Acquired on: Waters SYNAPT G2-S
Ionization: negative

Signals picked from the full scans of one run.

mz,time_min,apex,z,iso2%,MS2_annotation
271.154,6.89,3.6e3,-,-,
477.232,6.89,3.6e3,-,-,
239.128,6.89,3.3e3,-,-,
497.273,6.89,1.9e3,-,-,
507.259,6.89,1.8e3,-,-,
387.165,6.89,1.7e3,1,-,
497.200,6.89,1.6e3,-,-,
232.059,6.89,1.3e3,-,-,
511.215,6.89,1.3e3,-,-,
367.158,6.97,5.1e4,-,-,
417.212,6.97,3.1e4,1,-,
511.289,6.97,2.6e4,1,-,
461.238,6.97,1.3e4,1,-,
345.155,6.97,7.7e3,-,-,
624.337,6.97,5.6e3,-,-,
439.195,6.97,4.9e3,1,-,
391.197,6.97,3.3e3,-,-,
483.219,6.97,2.7e3,-,-,
495.222,6.97,1.9e3,-,-,
415.231,6.97,1.6e3,-,-,
493.242,6.97,1.4e3,-,-,
528.263,7.03,1.8e5,1,-,C26H42NO8S-
229.144,7.03,4.1e4,-,-,C12H21O4-
251.127,7.03,1.0e4,-,-,
627.373,7.03,6.0e3,-,-,
280.622,7.03,5.8e3,2,-,
211.134,7.03,2.6e3,-,-,
475.219,7.03,2.6e3,-,-,
341.196,7.03,2.3e3,-,-,
509.200,7.03,1.3e3,-,-,
465.250,7.11,7.1e5,-,-,C25H37O8-
443.156,7.11,1.8e4,-,-,
241.145,7.11,1.2e4,-,-,
413.218,7.11,7.5e3,1,-,
433.207,7.11,5.2e3,-,-,
455.229,7.11,2.1e3,-,-,
463.255,7.11,1.9e3,-,-,
367.176,7.11,1.4e3,-,-,
287.612,7.11,1.3e3,-,-,
369.175,7.17,2.1e5,-,-,
